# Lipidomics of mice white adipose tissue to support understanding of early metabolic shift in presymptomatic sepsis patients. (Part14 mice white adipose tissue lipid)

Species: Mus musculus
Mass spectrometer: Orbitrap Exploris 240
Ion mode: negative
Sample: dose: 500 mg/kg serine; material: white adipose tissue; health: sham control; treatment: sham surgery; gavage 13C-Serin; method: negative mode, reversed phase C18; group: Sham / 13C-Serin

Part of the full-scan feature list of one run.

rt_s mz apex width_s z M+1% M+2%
225 771.146 2.5e5 7 - - -
225 863.073 1.9e5 8 - - -
226 1437.316 1.3e6 5 1 93 -
226 783.097 8.0e5 3 1 63 49
226 747.168 7.7e5 5 1 61 28
226 812.101 5.0e5 3 1 77 75
226 831.044 4.9e5 8 1 64 83
226 201.071 4.8e5 4 - - -
226 765.155 4.4e5 5 1 59 -
226 850.124 4.0e5 5 1 63 -
226 710.170 4.0e5 4 1 57 -
226 841.172 4.0e5 6 1 64 -
226 817.071 3.9e5 9 - - -
226 1419.264 3.9e5 4 - - -
226 391.092 3.5e5 4 - - -
226 773.143 3.2e5 7 1 66 -
226 849.123 3.1e5 7 - - -
226 825.061 2.9e5 6 - - -
226 1418.268 2.5e5 6 - - -
226 1455.247 2.0e5 4 - - -
226 843.150 2.0e5 8 - - -
227 225.025 1.5e6 5 - - -
227 298.047 8.2e5 4 - - -
227 754.177 6.2e5 3 - - -
227 507.121 5.3e5 5 - - -
227 878.076 5.1e5 7 1 76 62
227 709.169 4.3e5 5 - - -
227 896.082 4.2e5 5 1 68 -
227 867.128 4.0e5 6 - - -
227 800.092 3.2e5 5 - - -
227 807.042 3.1e5 8 - - -
227 227.494 3.1e5 5 - - -
227 433.103 3.1e5 5 - - -
227 886.053 3.0e5 8 - - -
227 508.122 2.9e5 5 1 53 -
227 887.054 2.9e5 7 1 67 -
227 1422.149 2.7e5 4 - - -
227 764.157 2.6e5 5 - - -
227 624.424 2.6e5 5 - - -
227 816.153 2.4e5 6 - - -
227 798.166 2.4e5 6 - - -
227 570.846 2.4e5 5 - - -
227 790.177 2.2e5 5 - - -
227 844.149 2.1e5 6 - - -
227 357.014 9.1e5 5 1 27 -
227 773.068 4.4e5 5 - - -
227 871.046 4.4e5 8 - - -
227 445.084 3.9e5 6 - - -
227 431.104 2.9e5 6 - - -
227 317.072 2.7e5 5 - - -
228 850.007 2.0e5 4 - - -
228 814.031 8.0e5 9 1 40 -
228 816.070 5.6e5 8 - - -
229 443.247 1.1e6 5 1 33 -
229 669.120 1.1e6 4 1 67 59
229 754.075 1.1e6 4 - - -
229 844.013 6.4e5 8 - - -
229 710.476 6.1e5 5 1 53 -
229 824.060 4.6e5 8 - - -
229 645.130 4.5e5 4 - - -
229 647.129 4.2e5 4 1 41 -
229 646.130 3.1e5 4 - - -
229 1347.244 3.0e5 3 1 94 -
229 468.406 2.3e5 3 - - -
229 1181.340 2.0e5 3 1 93 69
229 872.044 1.9e5 9 - - -
230 744.047 1.4e6 4 1 50 65
230 725.121 1.0e6 3 1 53 40
230 755.077 8.7e5 3 1 60 28
230 568.112 6.9e5 5 1 36 72
230 736.015 4.5e5 4 1 54 39
230 734.018 4.3e5 3 - - -
230 514.411 3.4e5 4 1 46 -
230 841.072 2.2e5 5 - - -
230 559.216 5.9e5 6 1 37 11
231 578.141 8.9e5 5 1 42 49
231 588.169 4.9e5 5 1 34 21
231 806.497 4.0e5 6 1 51 -
231 473.329 2.3e5 3 - - -
232 544.157 4.0e5 4 1 22 73
232 570.174 2.8e5 11 1 36 105
232 660.461 2.6e5 6 1 44 -
233 662.419 2.2e5 5 1 45 -
234 721.126 5.9e5 3 1 60 79
234 748.146 4.5e5 4 1 60 51
234 685.151 1.9e5 3 1 61 46
234 784.068 1.5e6 4 1 62 44
234 774.039 8.4e5 4 1 66 85
234 755.115 6.8e5 3 1 65 57
234 505.051 2.3e5 5 1 48 41
236 804.013 2.5e5 5 1 58 56
236 341.049 1.8e5 12 - - -
238 574.388 1.8e5 5 1 32 -
238 544.158 1.1e6 4 1 29 91
238 783.113 5.9e5 4 1 59 44
238 850.018 2.5e5 4 1 62 80
238 832.093 2.3e5 5 1 68 30
238 299.002 2.3e5 13 - - -
238 841.988 1.9e5 3 1 51 44
239 554.187 4.2e5 4 1 32 62
239 473.329 4.2e5 4 1 28 -
239 548.151 3.1e5 4 1 31 -
239 588.165 2.0e5 4 1 61 107
239 261.892 2.0e5 12 - - -
240 782.497 3.3e5 5 1 49 17
241 580.180 2.9e5 4 1 41 56
241 570.152 2.7e5 4 1 31 86
242 808.513 2.1e5 5 1 63 -
242 671.098 1.3e6 4 1 59 42
242 412.192 3.6e5 6 - - -
243 221.889 3.2e5 8 - - -
243 219.892 2.8e5 7 - - -
243 743.139 2.8e5 5 - - -
243 504.116 2.6e5 6 1 40 72
243 745.139 2.0e5 5 1 55 -
244 803.105 1.4e6 5 1 64 63
244 731.066 1.4e6 4 1 64 53
244 641.107 1.3e6 5 1 56 36
244 505.051 8.6e5 5 1 45 36
244 454.134 7.0e5 5 1 21 70
244 667.141 6.2e5 6 1 67 41
244 849.110 3.5e5 4 1 72 68
244 468.186 3.5e5 3 1 28 42
244 421.226 3.3e5 5 1 26 -
244 445.239 2.8e5 5 1 20 -
244 744.138 2.3e5 5 - - -
244 474.192 2.0e5 5 1 27 -
244 684.461 1.9e5 6 1 37 -
244 448.099 4.7e5 5 1 27 -
244 821.115 4.5e5 4 1 80 57
244 608.270 3.8e5 4 1 38 72
244 383.189 3.7e5 5 - - -
244 402.163 2.7e5 5 1 28 27
244 642.231 2.6e5 5 1 26 68
244 652.260 2.1e5 4 1 32 68
244 384.196 2.0e5 5 - - -
244 495.221 2.0e5 6 1 33 -
245 685.151 7.9e5 5 1 55 39
245 721.126 7.9e5 5 1 58 68
245 748.146 4.6e5 6 1 64 51
245 784.068 4.1e5 7 1 72 63
246 731.156 5.8e5 4 1 64 52
246 774.039 2.5e5 7 1 60 83
246 645.131 1.9e5 5 1 55 69
247 818.065 1.2e6 5 1 64 84
247 810.034 5.3e5 5 1 52 39
247 808.035 4.3e5 5 1 70 -
247 445.085 4.1e5 8 1 30 24
248 431.032 1.2e6 3 1 34 24
248 828.094 9.3e5 5 1 65 48
248 521.082 7.2e5 5 1 46 33
248 593.122 5.9e5 5 1 52 -
248 461.116 4.5e5 6 1 36 30
248 224.027 4.0e5 5 1 10 -
248 298.047 3.3e5 5 - - -
248 371.066 3.3e5 5 1 30 15
248 719.149 3.3e5 7 - - -
248 225.025 2.9e5 5 - - -
248 299.043 2.7e5 5 - - -
248 576.403 2.6e5 7 1 42 -
248 470.121 2.3e5 5 1 22 75
249 546.174 8.9e5 4 1 28 83
249 510.197 8.2e5 5 1 29 67
249 588.403 4.8e5 7 1 43 -
249 604.461 3.4e5 5 1 38 -
249 721.148 2.4e5 4 1 48 -
249 744.482 2.1e5 6 1 53 -
249 669.119 2.8e5 5 1 69 42
249 550.168 2.6e5 5 1 29 -
249 731.177 2.3e5 6 - - -
250 745.117 1.4e6 4 1 70 54
250 655.068 4.5e5 5 1 63 48
250 540.427 2.7e5 5 1 39 -
250 630.413 1.9e5 6 1 39 -
251 739.156 1.5e6 4 1 53 36
251 758.080 1.5e6 5 1 57 70
251 768.109 7.7e5 4 1 58 39
251 748.051 7.3e5 5 1 52 88
251 817.502 3.8e5 5 1 44 18
251 667.194 2.1e5 4 1 60 42
251 723.148 2.0e5 13 1 58 -
251 519.103 1.0e6 5 1 45 27
251 662.476 8.4e5 5 1 43 12
251 205.840 4.3e5 38 - - -
252 803.105 7.0e5 4 1 70 60
252 754.077 2.1e5 7 - - -
252 257.819 1.9e5 20 - - -
253 660.461 2.6e5 5 1 37 -
253 255.822 1.9e5 21 - - -
253 207.837 4.4e5 38 - - -
253 713.146 2.2e5 4 1 61 32
255 744.047 2.9e5 7 1 59 73
255 568.202 1.9e5 5 1 34 57
256 558.173 4.4e5 5 1 24 80
257 818.066 1.1e6 5 1 65 79
257 810.035 6.4e5 5 1 58 43
257 528.427 2.9e5 5 1 37 -
257 669.120 2.7e5 9 - - -
257 595.100 2.5e5 7 1 60 48
257 371.066 2.4e5 5 1 27 19
257 748.514 2.0e5 5 1 47 -
257 670.121 1.9e5 10 1 57 26
257 799.141 1.0e6 5 1 65 52
257 828.094 6.6e5 5 1 74 52
257 808.037 5.4e5 5 1 62 -
257 576.403 3.0e5 5 1 37 -
257 719.149 2.3e5 5 1 66 70
258 341.049 1.9e5 10 - - -
259 664.435 1.2e6 6 1 40 11
259 844.035 3.3e5 4 1 71 54
259 859.113 2.6e5 5 1 61 51
259 834.006 2.1e5 4 1 66 77
260 748.114 2.6e5 3 1 54 -
260 793.502 2.4e5 5 1 42 -
261 819.517 7.5e5 5 1 46 17
261 655.067 4.8e5 5 1 54 43
261 614.419 2.0e5 5 1 48 -
261 688.491 9.4e5 5 1 47 15
261 686.476 8.2e5 5 1 38 -
261 484.162 5.1e5 5 1 34 48
261 579.070 2.7e5 5 1 54 -
262 916.006 7.2e5 8 1 58 -
262 475.266 5.8e5 5 1 26 -
262 476.130 3.5e5 4 1 30 35
262 474.133 3.4e5 5 - - -
262 802.502 2.3e5 5 - - -
262 658.158 2.3e5 5 - - -
262 715.125 2.1e5 6 - - -
262 475.135 1.9e5 5 - - -
263 789.144 1.3e6 7 1 60 51
263 905.113 9.4e5 7 1 81 60
263 717.104 8.1e5 8 1 72 52
263 925.038 8.0e5 7 - - -
263 927.036 5.7e5 8 - - -
263 915.009 4.0e5 8 - - -
263 935.065 3.4e5 7 1 93 36
263 779.115 2.6e5 7 1 79 -
263 572.171 2.4e5 4 1 24 -
263 948.119 2.4e5 7 - - -
263 231.917 2.3e5 39 - - -
263 570.173 2.2e5 4 - - -
263 209.834 2.1e5 37 - - -
263 849.110 5.3e5 4 1 71 57
263 731.065 4.8e5 5 1 60 65
263 722.497 2.1e5 6 1 51 -
263 919.005 1.9e5 8 1 65 -
264 461.116 6.5e5 5 1 32 28
264 229.921 3.2e5 37 - - -
264 574.450 2.6e5 5 1 38 -
264 507.121 2.5e5 7 1 44 -
264 653.087 2.6e5 8 - - -
264 555.332 2.6e5 5 1 31 -
265 487.344 1.5e6 4 1 32 -
265 924.037 1.1e6 7 - - -
265 562.168 1.1e6 5 1 29 7
265 926.036 1.0e6 7 - - -
265 559.306 6.2e5 5 1 33 -
265 602.180 6.1e5 5 1 47 59
265 934.066 5.4e5 7 - - -
265 612.209 4.7e5 4 1 55 58
265 928.033 4.2e5 7 1 40 -
265 603.314 3.6e5 4 1 37 -
265 486.348 3.1e5 4 - - -
265 556.178 2.9e5 3 - - -
265 940.088 2.9e5 7 1 55 35
265 939.091 2.8e5 7 - - -
265 938.092 2.8e5 7 - - -
265 654.089 2.8e5 5 1 33 -
265 821.118 2.7e5 5 1 75 73
265 761.149 2.4e5 8 - - -
265 781.115 2.1e5 6 1 73 64
265 767.471 2.0e5 5 1 57 -
266 774.528 6.4e5 6 1 47 -
266 914.009 5.7e5 8 - - -
266 203.087 5.4e5 10 - - -
266 581.180 2.6e5 5 - - -
266 372.901 2.1e5 51 - - -
266 918.005 3.0e5 8 - - -
266 762.149 2.0e5 8 - - -
266 721.146 2.0e5 7 1 68 -
267 797.126 1.1e6 9 1 61 93
267 850.037 1.0e6 7 1 66 84
267 831.113 7.6e5 7 1 80 70
267 824.146 7.0e5 6 1 68 58
267 818.066 5.3e5 9 - - -
267 828.095 4.7e5 7 1 57 -
267 371.066 3.0e5 5 1 19 -
268 778.502 7.9e5 6 1 38 -
268 1188.251 5.4e5 3 1 94 61
268 834.033 3.3e5 5 1 64 55
268 521.082 2.6e5 10 - - -
268 727.102 1.2e6 5 1 58 45
268 639.128 7.8e5 5 1 51 39
268 593.122 7.1e5 6 1 47 31
268 824.004 6.2e5 5 1 72 86
268 1097.201 4.3e5 3 1 93 90
268 855.503 4.1e5 5 1 55 -
268 1187.250 3.7e5 4 - - -
268 815.972 3.2e5 5 1 79 35
268 683.135 2.7e5 5 1 58 48
268 736.492 2.4e5 6 - - -
268 769.149 2.3e5 5 1 71 63
268 729.023 2.2e5 5 1 63 78
269 788.076 1.1e6 5 1 61 77
269 779.470 7.0e5 4 1 39 -
269 755.961 6.6e5 5 1 55 51
269 798.100 6.0e5 4 - - -
269 753.963 4.2e5 4 1 73 -
269 772.025 3.2e5 5 1 62 -
269 800.101 3.1e5 2 - - -
269 780.044 2.9e5 5 1 64 65
269 813.975 2.8e5 4 1 65 -
269 722.050 2.3e5 4 - - -
269 724.514 2.1e5 7 1 40 -
269 718.994 2.1e5 4 1 53 87
269 746.025 2.1e5 5 1 69 69
269 761.996 2.0e5 4 1 61 -
270 695.129 4.2e5 5 1 57 37
270 750.529 3.6e5 5 1 45 -
270 714.054 3.3e5 5 1 59 77
270 588.403 3.3e5 6 1 35 -
270 704.026 2.3e5 3 1 57 103
271 660.461 7.1e5 5 1 48 -
271 799.140 3.2e5 4 - - -
271 820.569 2.5e5 6 1 49 -
271 801.140 2.0e5 5 1 46 -
272 564.344 1.4e6 4 1 38 11
272 346.177 3.6e5 4 1 24 -
272 818.555 2.6e5 5 1 60 -
272 678.471 1.9e5 6 1 47 -
273 618.477 1.9e5 5 1 42 -
274 803.105 3.7e5 4 1 79 54
274 217.866 3.3e5 14 - - -
274 821.115 3.1e5 4 1 81 54
274 656.284 2.5e5 4 1 31 94
274 953.122 7.2e5 5 - - -
274 954.122 7.0e5 5 1 85 49
274 562.186 7.0e5 5 1 33 45
274 560.190 5.4e5 5 1 34 -
274 215.868 5.1e5 15 - - -
274 225.897 2.9e5 14 - - -
274 570.218 2.5e5 5 1 25 64
274 656.160 2.5e5 6 - - -
274 489.360 2.0e5 5 1 40 -
275 692.247 5.1e5 5 1 39 89
275 229.874 2.9e5 14 - - -
275 732.422 2.0e5 6 1 46 -
276 519.103 1.3e6 8 1 50 33
276 789.144 8.7e5 4 1 72 53
276 221.842 5.8e5 14 - - -
276 702.275 4.1e5 5 1 38 56
276 239.949 3.3e5 14 - - -
276 715.125 2.6e5 6 1 68 41
276 219.845 8.9e5 15 - - -
277 669.120 1.1e6 9 1 62 20
278 662.476 9.3e5 5 1 42 13
278 661.438 2.1e5 6 1 53 -
278 542.443 2.0e5 5 1 31 -
279 261.892 2.3e5 16 - - -
280 640.435 1.0e6 5 1 41 10
280 579.070 9.4e5 9 1 54 36
280 776.544 4.6e5 5 1 46 13
280 858.087 3.8e5 5 1 71 55
280 714.450 1.3e6 6 1 49 20
281 778.503 3.8e5 7 1 49 -
281 572.190 2.9e5 5 1 28 97
281 744.139 6.6e5 5 - - -
281 702.450 6.3e5 6 1 47 11
281 493.242 3.7e5 15 1 28 -
281 299.002 3.1e5 15 - - -
281 746.138 2.9e5 6 - - -
281 502.137 2.6e5 14 1 30 64
281 680.487 2.0e5 6 1 37 -
282 256.955 5.8e5 15 - - -
282 221.025 5.5e5 14 1 8 -
283 826.484 7.9e5 6 1 55 17
283 210.950 7.0e5 15 - - -
283 894.471 2.0e5 5 - - -
283 888.454 3.8e5 5 1 57 26
283 956.442 2.5e5 5 1 52 -
284 695.129 2.2e5 3 - - -
284 590.419 2.2e5 5 1 41 -
285 900.122 3.5e5 3 - - -
285 805.485 3.0e5 6 1 57 -
285 790.144 2.1e5 4 - - -
285 731.066 6.7e5 5 1 61 58
285 952.095 5.2e5 10 - - -
285 748.468 3.3e5 6 1 49 -
285 890.089 3.3e5 3 - - -
286 871.183 8.3e5 7 1 89 -
286 953.096 5.6e5 9 1 69 44
287 754.502 1.5e6 5 1 40 11
287 942.067 8.4e5 9 - - -
287 203.074 6.4e5 5 - - -
287 857.115 6.3e5 5 1 65 41
287 945.065 4.8e5 10 - - -
287 507.122 2.9e5 7 - - -
287 821.116 2.9e5 3 - - -
287 886.111 2.7e5 7 - - -
287 758.438 1.1e6 5 1 44 -
